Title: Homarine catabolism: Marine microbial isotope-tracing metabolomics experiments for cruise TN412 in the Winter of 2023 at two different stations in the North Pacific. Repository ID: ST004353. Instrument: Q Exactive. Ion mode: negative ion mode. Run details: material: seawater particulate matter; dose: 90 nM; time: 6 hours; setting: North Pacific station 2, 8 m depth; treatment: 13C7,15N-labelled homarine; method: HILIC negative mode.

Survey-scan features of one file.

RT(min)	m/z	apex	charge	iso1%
24.63	112.051	1.3e5	-	-
24.63	248.927	1.1e5	-	-
24.63	223.083	8.7e4	-	-
24.63	142.061	8.2e4	-	-
24.63	288.887	7.4e4	-	-
24.63	142.025	7.2e4	-	-
24.65	67.029	3.5e5	-	-
24.65	210.059	1.8e5	-	-
24.65	181.958	1.5e5	-	-
24.65	130.014	9.1e4	-	-
24.65	304.404	8.2e4	-	-
24.65	166.025	8.1e4	-	-
24.66	87.008	2.5e5	-	-
24.66	128.034	1.7e5	-	-
24.66	124.014	1.6e5	-	-
24.66	138.019	1.3e5	-	-
24.66	200.057	1.1e5	-	-
24.66	112.014	1.1e5	-	-
24.66	217.073	9.1e4	-	-
24.68	283.906	2.4e5	-	-
24.68	214.080	1.6e5	-	-
24.68	181.073	1.3e5	-	-
24.68	184.007	1.1e5	-	-
24.70	418.867	3.5e5	-	-
24.70	394.851	2.8e5	-	-
24.70	157.123	1.7e5	-	-
24.70	61.998	1.4e5	-	-
24.71	61.017	4.8e5	-	-
24.71	410.368	1.9e5	-	-
24.71	71.013	1.5e5	-	-
24.71	458.860	1.5e5	-	-
24.71	80.916	1.3e5	-	-
24.73	515.832	4.6e5	-	-
24.73	442.852	4.0e5	-	-
24.73	470.838	1.6e5	-	-
24.73	524.831	1.6e5	-	-
24.74	364.874	4.7e5	-	-
24.74	82.040	4.5e5	-	-
24.74	100.039	3.4e5	-	-
24.74	112.003	3.0e5	-	-
24.74	154.061	2.8e5	-	-
24.74	135.055	2.7e5	-	-
24.74	162.030	2.5e5	-	-
24.74	143.045	2.4e5	-	-
24.74	104.024	2.4e5	-	-
24.74	156.041	2.3e5	-	-
24.74	431.868	2.1e5	-	-
24.74	121.029	1.9e5	-	-
24.74	109.003	1.8e5	-	-
24.74	116.034	1.6e5	-	-
24.74	121.003	1.3e5	-	-
24.76	110.024	4.7e5	-	-
24.76	462.850	4.5e5	-	-
24.76	122.024	2.0e5	-	-
24.76	226.054	1.8e5	-	-
24.76	203.057	1.8e5	-	-
24.76	127.014	1.8e5	-	-
24.77	357.386	2.2e5	-	-
24.77	270.943	1.8e5	-	-
24.77	199.955	1.6e5	-	-
24.79	576.802	2.5e5	-	-
24.79	711.431	2.4e5	-	-
24.79	117.020	2.1e5	-	-
24.79	123.030	1.8e5	-	-
24.79	147.030	1.6e5	-	-
24.79	662.771	1.4e5	-	-
24.79	395.372	1.4e5	-	-
24.80	90.009	4.6e5	-	-
24.80	349.883	3.2e5	-	-
24.80	176.046	2.6e5	-	-
24.80	165.041	2.1e5	-	-
24.82	503.824	2.9e5	-	-
24.82	243.919	2.5e5	-	-
24.82	897.708	2.4e5	-	-
24.82	434.844	2.3e5	-	-
24.82	261.918	1.9e5	-	-
24.82	485.854	1.5e5	-	-
24.82	71.013	1.5e5	-	-
24.83	111.055	4.9e5	-	-
24.83	732.428	4.0e5	-	-
24.83	128.980	1.7e5	-	-
24.85	85.040	3.1e5	-	-
24.85	116.034	2.8e5	-	-
24.85	313.918	2.3e5	-	-
24.85	213.073	2.1e5	-	-
24.85	82.974	1.7e5	-	-
24.86	101.035	3.2e5	-	-
24.86	719.431	3.0e5	-	-
24.86	515.851	2.3e5	-	-
24.86	102.989	2.2e5	-	-
24.86	730.785	1.9e5	-	-
24.88	655.791	4.3e5	-	-
24.88	716.789	4.0e5	-	-
24.88	394.851	1.5e5	-	-
24.89	860.047	4.7e5	-	-
24.89	739.761	4.5e5	-	-
24.89	833.744	3.7e5	-	-
24.91	661.452	4.3e5	-	-
24.91	237.932	2.3e5	-	-
24.92	124.006	1.8e5	-	-
24.94	855.726	3.4e5	-	-
24.94	689.449	3.3e5	-	-
24.94	87.019	2.6e5	-	-
24.96	61.017	3.5e5	-	-
24.96	129.030	3.4e5	-	-
24.96	226.871	1.9e5	-	-
24.97	128.034	2.2e5	-	-
